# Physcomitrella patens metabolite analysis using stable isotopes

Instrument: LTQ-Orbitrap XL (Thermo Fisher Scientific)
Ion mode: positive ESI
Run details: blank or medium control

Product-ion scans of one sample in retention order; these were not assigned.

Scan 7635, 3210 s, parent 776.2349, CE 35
# Peak m/z;Height
248.947;148
251.087;98
267.172;314
281.123;1000
296.896;98
325.025;118
341.050;345
355.191;393
370.967;464
413.382;101
414.945;118
429.029;821
444.958;535
502.919;960
504.908;91
519.196;176
521.345;122
548.124;82
662.574;84
701.527;181
712.628;116
715.202;90
740.084;651
740.754;722
757.452;142
758.679;204
759.497;445
760.333;82

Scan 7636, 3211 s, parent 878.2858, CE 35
# Peak m/z;Height
251.069;47
267.158;131
281.152;228
297.107;58
325.244;119
341.139;182
355.129;1000
371.000;139
429.098;137
444.980;166
502.987;172
576.641;51
578.677;70
604.631;75
622.617;49
685.318;66
765.874;68
774.277;64
793.491;45
802.993;47
810.961;85
813.967;94
814.672;238
817.124;85
830.107;48
832.560;130
860.382;67
861.858;64

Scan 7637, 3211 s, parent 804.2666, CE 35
# Peak m/z;Height
265.058;107
267.035;137
281.093;1000
296.886;145
325.100;81
341.191;226
355.017;494
371.049;643
388.378;105
413.303;181
429.081;717
444.937;524
502.533;654
503.209;516
518.667;72
519.279;83
521.579;71
591.272;935
623.536;72
645.322;113
659.643;72
689.567;86
739.692;115
740.616;344
758.069;75
785.503;329
786.388;136
787.361;428

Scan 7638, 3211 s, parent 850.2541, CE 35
# Peak m/z;Height
250.928;54
267.094;200
281.093;210
296.787;66
324.972;90
327.085;52
341.052;104
354.340;46
355.079;538
371.085;98
415.258;66
429.037;289
444.948;204
503.034;100
518.426;68
576.885;154
593.316;92
595.177;61
635.232;182
636.268;407
701.833;48
759.493;46
813.235;63
814.630;1000
831.556;146
832.258;94
833.496;152
834.498;52

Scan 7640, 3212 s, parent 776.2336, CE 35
# Peak m/z;Height
223.103;38
249.181;56
251.141;46
265.181;73
267.094;142
281.121;667
297.024;153
298.733;37
325.075;43
341.121;175
355.182;275
370.979;478
388.701;91
429.034;561
430.072;35
444.941;419
502.834;904
503.972;35
518.847;194
520.086;49
724.443;37
739.390;99
740.495;1000
741.588;67
756.871;35
757.715;53
758.505;132
759.346;62

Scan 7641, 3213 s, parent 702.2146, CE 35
# Peak m/z;Height
207.118;97
223.113;136
267.126;131
281.156;246
296.913;165
341.007;232
355.082;266
371.019;550
428.427;63
429.037;1000
441.687;30
444.378;122
445.017;931
455.446;35
503.228;49
518.878;97
538.374;58
627.398;39
638.818;30
650.483;48
656.030;95
657.045;29
665.477;54
666.505;766
670.401;42
682.647;58
683.747;250
685.056;114

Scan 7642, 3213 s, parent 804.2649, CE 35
# Peak m/z;Height
249.263;70
251.144;76
265.084;81
267.130;92
281.088;806
296.987;82
325.165;163
341.059;316
355.120;286
371.091;332
413.436;61
429.010;597
444.827;429
503.006;1000
518.983;149
547.415;82
591.357;787
603.457;57
632.562;86
639.605;63
722.960;56
740.139;79
740.749;293
741.492;70
757.563;63
785.513;136
786.235;118
787.114;163

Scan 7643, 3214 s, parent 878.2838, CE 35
# Peak m/z;Height
265.154;82
267.047;271
269.183;66
281.130;356
297.079;116
325.123;280
341.071;220
355.145;1000
370.935;326
429.243;200
444.903;297
502.888;193
566.444;61
576.953;60
592.945;73
594.475;58
729.431;71
737.572;66
761.557;76
797.044;60
803.005;87
813.646;181
814.366;334
817.669;189
831.606;115
859.634;265
860.487;73
861.456;63

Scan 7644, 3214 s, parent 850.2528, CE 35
# Peak m/z;Height
250.993;73
267.141;97
281.114;213
297.055;94
298.871;65
325.167;74
341.075;188
353.282;55
355.108;1000
370.954;298
429.067;334
444.843;237
502.904;221
518.864;77
576.815;231
591.406;75
592.685;58
595.085;74
635.152;325
636.259;770
637.226;68
769.282;69
804.115;103
814.321;743
815.070;136
831.330;67
831.955;139
833.316;281

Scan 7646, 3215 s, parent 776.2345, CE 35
# Peak m/z;Height
223.018;27
249.060;43
250.982;48
265.107;37
267.052;133
281.179;579
282.254;26
297.109;112
325.302;29
341.055;175
355.061;269
370.965;424
388.743;60
429.023;536
444.929;408
502.893;821
503.837;34
518.856;255
520.245;54
521.187;28
522.090;30
739.402;107
740.518;1000
741.732;28
757.263;71
758.400;172
759.489;83
760.412;25

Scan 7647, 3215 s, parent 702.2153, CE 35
# Peak m/z;Height
207.106;51
223.061;97
250.957;34
267.033;91
281.179;191
297.023;77
314.776;43
341.100;155
355.177;268
371.077;473
429.044;1000
444.395;55
445.017;680
459.352;45
462.299;46
503.021;46
518.602;39
627.117;33
639.728;35
650.111;47
656.428;71
664.998;49
665.895;113
666.589;577
682.404;31
683.535;255
684.431;87
685.201;134

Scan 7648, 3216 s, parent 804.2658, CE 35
# Peak m/z;Height
249.244;137
265.157;108
267.019;155
281.217;1000
296.958;271
325.237;110
341.210;269
354.968;385
371.006;559
388.656;112
413.420;118
414.863;71
429.061;661
444.945;479
459.240;73
502.177;66
503.024;954
519.018;113
559.736;85
591.296;603
715.572;73
729.223;104
740.424;490
741.084;159
757.821;161
785.495;208
786.356;93
787.402;105

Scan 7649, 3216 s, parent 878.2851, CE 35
# Peak m/z;Height
251.092;46
267.111;59
281.102;248
325.044;82
341.039;97
355.159;1000
371.002;247
428.952;136
444.888;178
469.386;68
502.890;207
576.709;52
577.517;64
578.413;93
593.474;53
604.494;44
634.828;51
691.308;37
711.535;48
753.961;38
782.522;42
787.355;106
796.293;51
803.614;56
813.464;112
814.437;477
859.515;135
860.499;64

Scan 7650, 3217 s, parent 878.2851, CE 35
# Peak m/z;Height
251.102;91
267.104;127
268.023;58
281.144;435
282.094;116
325.165;147
341.084;154
355.032;1000
356.242;360
370.855;290
371.768;61
429.048;378
430.136;149
445.003;336
446.062;94
502.923;284
592.751;114
750.924;61
764.268;61
790.799;79
797.600;91
813.708;80
814.653;271
815.713;342
818.832;78
832.893;61
860.375;86
861.374;146

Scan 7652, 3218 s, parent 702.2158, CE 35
# Peak m/z;Height
207.160;110
223.114;159
265.183;30
267.122;96
281.203;191
296.888;163
314.695;62
341.058;111
355.120;302
370.978;498
428.988;812
444.999;1000
459.223;76
462.472;58
518.826;86
537.295;36
638.363;40
639.450;67
650.384;81
655.002;43
665.067;47
665.843;69
666.588;659
667.589;31
682.848;61
683.596;46
684.301;44
685.152;85

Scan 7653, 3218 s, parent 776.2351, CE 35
# Peak m/z;Height
249.265;72
251.058;92
265.123;75
267.233;108
281.118;494
297.037;82
298.840;101
341.105;218
355.069;267
370.959;401
428.974;502
445.000;351
502.881;907
518.675;232
521.475;91
543.184;67
588.952;73
603.368;83
689.573;69
702.540;112
713.619;124
715.572;74
732.493;105
740.385;1000
741.258;65
757.556;213
758.739;214
759.555;258

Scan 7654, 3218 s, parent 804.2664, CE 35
# Peak m/z;Height
249.172;53
251.029;66
265.121;67
267.247;167
281.154;825
296.881;125
325.183;59
341.134;267
355.120;317
370.960;413
427.276;41
429.032;542
441.477;43
445.042;396
456.511;61
502.901;1000
519.033;255
558.611;44
591.195;609
591.818;76
608.411;49
703.868;43
740.012;140
740.660;298
743.788;72
766.530;92
785.611;308
787.088;256

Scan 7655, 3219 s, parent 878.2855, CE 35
# Peak m/z;Height
249.118;64
251.212;71
267.083;157
281.063;453
297.184;36
325.186;56
341.240;74
355.098;1000
370.964;199
428.855;121
445.056;208
459.458;44
502.680;123
519.033;50
552.390;37
576.363;45
577.011;45
578.425;88
604.466;62
645.180;37
665.898;34
706.389;42
738.397;62
805.934;35
814.207;358
814.843;168
859.698;35
860.587;72

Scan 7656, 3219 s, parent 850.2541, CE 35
# Peak m/z;Height
249.167;68
265.282;67
267.009;223
281.113;304
341.150;203
355.037;1000
370.949;207
428.971;341
445.042;279
485.881;55
502.951;259
561.314;55
592.277;69
607.184;70
617.497;53
635.152;282
636.235;630
637.681;55
691.076;97
707.623;51
761.719;55
775.536;80
785.915;55
789.854;56
813.482;210
814.430;780
831.980;585
833.421;582

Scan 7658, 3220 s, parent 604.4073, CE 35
# Peak m/z;Height
185.135;36
313.152;73
331.163;266
441.328;1000
442.325;23
455.346;21
458.430;81
459.087;48
469.405;32
529.476;25
558.106;30
567.993;31
568.911;147
585.595;49
586.785;458

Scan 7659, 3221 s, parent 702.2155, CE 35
# Peak m/z;Height
207.050;92
223.036;140
265.136;47
266.984;85
281.167;219
297.087;100
313.116;39
341.175;221
355.083;325
371.065;501
428.944;1000
444.964;899
459.225;63
460.314;73
462.188;31
503.050;32
518.875;96
538.090;31
553.096;35
635.524;31
638.763;78
650.439;40
656.147;71
665.693;130
666.673;726
683.383;250
684.405;141
685.359;68

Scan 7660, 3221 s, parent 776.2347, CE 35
# Peak m/z;Height
223.275;48
250.982;76
265.021;55
267.179;192
281.140;709
297.000;158
298.344;50
325.032;77
341.125;232
355.140;231
358.777;46
371.004;380
429.015;491
444.779;240
502.978;1000
518.853;206
520.469;39
521.221;64
548.269;58
588.525;44
659.441;43
712.222;51
713.581;53
739.521;112
740.654;620
757.498;92
759.424;278
760.483;64

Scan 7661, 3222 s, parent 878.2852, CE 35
# Peak m/z;Height
251.001;61
265.162;95
267.145;171
281.026;450
296.948;51
325.130;151
341.017;215
355.054;1000
371.018;418
429.049;235
444.987;440
502.696;321
503.426;65
576.517;171
578.709;97
590.369;50
592.681;81
604.746;89
606.468;74
677.438;55
715.383;51
774.010;90
813.510;114
814.492;357
833.593;56
842.002;53
859.546;242
860.547;157

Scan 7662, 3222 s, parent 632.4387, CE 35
# Peak m/z;Height
313.342;145
327.001;67
328.293;94
331.260;183
343.281;36
357.074;34
359.104;49
366.960;36
369.351;77
373.306;88
387.324;62
427.304;60
441.427;1000
453.466;36
455.301;160
469.306;98
486.735;54
503.501;93
504.448;65
551.336;40
568.462;51
569.320;114
574.613;45
587.153;47
596.442;134
597.295;220
613.593;157
614.894;477

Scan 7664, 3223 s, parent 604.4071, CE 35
# Peak m/z;Height
185.062;39
313.189;57
331.167;264
441.312;1000
442.323;25
455.297;36
458.718;138
469.422;28
529.472;45
557.984;40
567.379;22
568.697;118
569.429;38
585.446;42
586.101;23
586.824;437

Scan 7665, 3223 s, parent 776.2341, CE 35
# Peak m/z;Height
251.114;72
265.119;123
267.096;174
268.950;79
281.120;1000
297.176;169
325.169;85
341.139;397
355.147;455
371.082;539
415.025;99
429.062;703
445.120;580
461.070;82
489.509;73
502.548;302
503.176;857
519.057;257
694.008;110
701.447;122
712.452;121
713.536;145
740.041;608
740.746;473
757.402;230
758.274;423
759.427;576
760.475;122

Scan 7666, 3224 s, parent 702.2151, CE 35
# Peak m/z;Height
207.188;86
223.099;129
249.103;29
251.110;43
267.223;147
281.106;187
296.855;66
341.023;190
355.077;297
370.934;535
429.110;988
444.976;1000
459.443;76
460.278;48
462.522;30
515.262;41
518.779;47
525.380;27
638.251;76
639.708;48
643.459;32
650.485;35
657.453;39
665.810;155
666.557;695
683.419;155
684.502;127
685.381;76

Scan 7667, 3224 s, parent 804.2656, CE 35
# Peak m/z;Height
249.078;94
265.063;88
267.056;58
281.191;619
297.037;136
341.104;257
354.971;274
371.225;261
429.058;452
444.800;395
502.918;489
518.950;117
547.417;91
557.593;54
591.306;1000
629.300;48
631.470;50
645.378;47
687.512;47
723.369;33
729.274;64
740.023;146
740.803;180
758.795;57
766.832;68
785.464;153
787.165;376
788.080;37

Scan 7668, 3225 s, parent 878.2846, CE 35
# Peak m/z;Height
251.080;93
265.172;76
267.207;125
281.107;458
297.151;121
325.045;189
341.137;345
355.085;1000
358.437;77
370.962;251
429.134;341
444.994;337
502.909;257
518.858;82
576.736;109
578.200;165
661.592;88
687.735;75
705.516;93
736.309;80
803.240;230
804.573;97
810.339;87
813.899;210
814.585;543
815.487;129
859.667;126
860.976;182

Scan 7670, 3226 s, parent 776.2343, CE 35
# Peak m/z;Height
223.143;42
249.122;40
251.162;61
265.186;61
267.095;112
281.077;711
296.986;114
298.886;46
341.113;151
355.092;297
371.011;470
388.665;75
429.071;500
430.108;23
444.966;381
502.867;924
503.953;37
518.248;42
518.964;222
520.427;27
521.385;27
724.604;41
739.658;215
740.620;1000
757.506;51
758.449;158
759.452;58
760.478;30

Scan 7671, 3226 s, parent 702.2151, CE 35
# Peak m/z;Height
207.129;91
223.117;108
267.075;84
281.178;153
284.933;24
297.031;122
341.136;169
355.154;358
370.418;37
371.047;522
429.038;1000
444.963;890
459.382;87
460.369;58
497.482;46
503.223;28
517.897;25
518.555;25
519.198;49
538.653;42
574.321;31
642.556;32
643.843;34
650.890;34
665.651;87
666.538;657
683.622;201
684.702;141

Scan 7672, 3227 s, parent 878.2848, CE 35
# Peak m/z;Height
251.058;122
267.195;285
281.160;254
296.960;90
325.132;147
340.926;204
355.086;1000
371.099;316
415.169;94
429.092;196
445.048;191
447.433;65
502.916;268
519.084;87
575.691;65
577.294;87
578.628;226
590.934;92
592.597;88
609.025;84
656.316;68
706.543;99
803.499;311
814.290;593
815.136;81
831.600;166
859.565;165
860.832;218

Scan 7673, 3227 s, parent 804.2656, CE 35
# Peak m/z;Height
251.123;38
265.024;94
267.003;83
281.086;404
297.117;62
309.175;49
324.980;66
341.160;166
355.163;147
370.992;193
381.294;30
388.677;42
429.024;250
441.148;31
444.868;176
502.881;611
518.938;92
587.653;29
591.267;1000
723.980;40
729.523;43
740.178;124
743.841;40
745.696;32
760.112;32
767.672;64
785.450;50
786.895;232

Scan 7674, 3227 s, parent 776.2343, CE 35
# Peak m/z;Height
264.984;78
268.092;82
281.145;357
282.130;206
355.142;162
356.055;101
372.023;117
397.232;85
415.484;155
429.024;176
430.076;396
445.072;115
446.047;185
502.849;207
503.876;453
519.111;91
520.096;83
521.285;120
551.323;77
589.020;148
634.338;79
713.466;131
732.750;123
741.333;1000
742.179;122
758.618;131
759.228;150
760.433;150

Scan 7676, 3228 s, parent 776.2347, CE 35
# Peak m/z;Height
249.054;49
265.133;64
267.082;122
281.072;593
282.164;29
297.030;119
298.693;61
325.071;46
341.073;167
355.069;274
370.966;442
388.728;60
429.020;502
430.001;45
444.939;337
445.896;38
502.198;44
502.931;806
503.996;35
518.759;244
713.175;44
724.241;33
739.353;68
740.487;1000
741.831;52
757.436;40
758.411;128
759.509;62

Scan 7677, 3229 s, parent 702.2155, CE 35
# Peak m/z;Height
207.132;87
223.051;89
251.043;44
265.192;47
267.125;139
281.111;222
296.977;140
314.857;46
341.101;224
355.137;302
370.928;374
413.497;40
429.029;1000
444.935;891
459.080;41
460.301;51
519.028;65
538.505;45
638.345;79
643.608;56
656.169;73
665.433;50
666.079;185
666.712;479
682.275;40
683.370;205
684.293;145
685.312;56

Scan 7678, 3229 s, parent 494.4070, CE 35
# Peak m/z;Height
151.095;243
193.070;52
235.257;94
253.056;107
309.247;53
314.990;39
333.031;105
378.232;64
397.069;55
420.179;1000
425.396;22
431.456;28
435.117;33
449.104;157
475.450;36
476.384;72
477.216;22

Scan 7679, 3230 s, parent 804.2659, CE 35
# Peak m/z;Height
249.016;44
251.227;47
265.036;137
267.090;83
281.145;562
297.005;111
325.050;139
341.093;195
353.173;58
355.181;174
371.045;393
396.902;37
429.012;239
441.274;66
444.916;268
503.036;767
518.835;114
557.541;39
575.353;35
591.187;1000
601.560;45
721.809;41
740.229;178
757.491;47
766.727;61
785.524;121
786.696;201
787.378;122

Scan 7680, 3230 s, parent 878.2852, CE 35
# Peak m/z;Height
250.988;77
265.015;62
267.150;155
281.083;338
296.853;69
325.064;108
341.222;82
355.017;1000
371.084;209
379.393;56
429.123;419
444.946;163
502.292;73
502.927;291
518.895;112
576.976;71
578.615;60
614.495;56
672.909;60
703.901;62
735.366;55
776.554;63
803.298;220
813.344;61
814.421;645
859.281;135
859.931;101
860.984;187

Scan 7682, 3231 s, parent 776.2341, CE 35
# Peak m/z;Height
249.093;44
250.982;56
265.143;56
267.077;141
281.068;614
297.013;145
298.848;25
325.110;36
341.171;165
355.077;222
370.919;423
388.710;82
415.112;27
429.029;510
444.903;348
502.894;841
504.087;30
518.208;38
518.903;209
520.237;30
713.545;24
724.499;34
739.593;186
740.568;1000
756.509;33
757.480;58
758.478;128
759.419;72

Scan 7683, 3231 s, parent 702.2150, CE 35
# Peak m/z;Height
207.069;86
223.087;163
251.076;46
265.097;46
267.080;165
281.236;144
296.999;150
314.746;47
341.162;192
355.042;300
370.953;592
428.957;1000
444.934;892
459.129;54
460.432;76
503.076;43
518.945;51
538.572;33
620.149;35
638.316;49
650.487;50
653.352;35
655.530;56
665.870;237
666.720;486
683.421;164
684.486;170
685.400;82

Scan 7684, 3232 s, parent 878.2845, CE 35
# Peak m/z;Height
267.239;167
281.066;226
282.981;57
296.917;64
325.052;103
341.099;135
355.143;1000
358.885;66
371.030;362
429.234;127
445.005;318
479.536;45
502.651;131
577.400;47
578.516;118
589.576;42
618.558;44
689.239;45
771.185;50
797.097;60
802.044;45
803.493;160
804.414;50
813.657;139
814.700;208
859.429;206
860.230;112
860.962;64

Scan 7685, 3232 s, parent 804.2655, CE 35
# Peak m/z;Height
249.103;70
251.034;57
265.294;210
267.084;188
281.086;1000
296.777;79
325.117;119
341.018;256
355.111;385
371.065;541
397.176;64
415.406;90
429.034;768
444.971;507
502.909;852
518.804;98
547.459;81
591.186;984
613.404;90
642.310;59
645.553;57
740.265;331
741.240;119
743.924;70
745.568;70
758.689;84
785.753;170
786.895;437

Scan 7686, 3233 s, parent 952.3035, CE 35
# Peak m/z;Height
267.013;74
281.212;246
325.114;188
341.212;323
355.120;461
370.935;146
429.019;1000
445.047;264
489.063;66
502.719;108
559.793;61
563.276;64
576.654;150
665.229;67
673.414;69
723.718;61
735.515;60
749.605;89
762.877;70
765.343;78
805.582;94
840.351;104
850.268;85
852.592;77
870.709;60
888.618;300
908.622;81
935.989;75

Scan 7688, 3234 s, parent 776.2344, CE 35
# Peak m/z;Height
223.209;35
249.154;62
251.143;47
265.179;74
267.111;92
281.102;751
282.182;75
296.987;150
325.048;36
341.141;174
355.190;330
356.117;33
370.930;479
371.936;49
388.775;79
428.971;559
430.090;59
445.002;413
446.019;32
502.840;880
504.007;116
518.849;253
520.088;33
730.263;31
739.726;239
740.661;1000
758.438;66
759.384;47

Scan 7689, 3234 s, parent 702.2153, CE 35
# Peak m/z;Height
207.143;79
223.125;144
265.240;47
267.060;154
281.064;248
285.054;48
297.204;108
341.101;278
355.202;430
370.982;541
428.522;107
429.124;1000
444.492;211
445.104;765
459.329;52
460.328;49
462.778;56
502.158;61
502.928;55
518.960;66
538.369;96
638.368;65
665.396;101
666.029;141
666.690;580
683.401;308
684.389;153
685.394;58

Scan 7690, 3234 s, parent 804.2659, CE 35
# Peak m/z;Height
249.220;86
265.163;111
267.021;179
281.116;630
297.049;51
298.842;75
325.224;59
327.213;48
341.185;246
355.132;325
369.311;42
371.092;392
428.988;340
444.934;269
502.930;1000
519.103;114
590.751;106
591.380;331
740.306;181
741.027;95
743.881;44
746.795;55
758.548;51
766.855;56
785.557;121
786.518;101
787.230;160
788.220;49

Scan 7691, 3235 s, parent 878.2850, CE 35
# Peak m/z;Height
265.044;68
267.164;125
281.107;326
325.168;64
341.087;157
355.094;1000
370.862;317
428.994;234
445.000;143
461.057;38
502.690;198
576.590;62
578.645;202
589.645;37
593.415;37
600.484;46
607.416;36
691.378;54
703.512;53
761.500;108
788.706;55
803.492;172
813.811;105
814.590;169
830.493;41
832.296;72
859.497;119
860.588;120

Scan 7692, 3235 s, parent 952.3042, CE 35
# Peak m/z;Height
281.130;180
325.172;124
341.098;573
355.128;609
370.955;200
429.043;1000
445.090;383
502.894;319
518.973;108
567.278;108
573.365;80
597.103;88
624.530;128
645.863;107
650.314;99
659.423;75
736.098;74
768.967;63
805.825;85
826.988;78
849.286;124
888.301;531
891.403;393
906.464;75
907.661;66
933.605;299
934.579;193
936.125;85

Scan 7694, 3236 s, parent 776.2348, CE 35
# Peak m/z;Height
249.071;47
251.138;49
265.172;55
267.139;151
281.093;684
297.103;140
299.049;40
325.058;39
341.160;154
355.105;268
371.030;492
415.086;33
429.042;522
444.384;43
444.995;354
502.885;865
503.953;37
518.332;30
518.945;204
520.242;39
711.232;29
713.421;35
729.014;30
739.681;152
740.513;1000
757.265;67
758.468;140
759.393;78

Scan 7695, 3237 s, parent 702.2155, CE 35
# Peak m/z;Height
207.234;71
223.066;185
248.962;38
251.033;44
265.180;61
267.137;262
281.128;219
284.964;43
297.107;114
341.038;156
355.173;503
371.052;551
429.107;991
445.067;1000
459.357;50
462.658;42
502.504;39
518.959;70
538.571;45
643.702;40
650.354;72
655.484;44
656.361;73
665.803;175
666.522;619
683.369;198
684.191;326
685.164;85
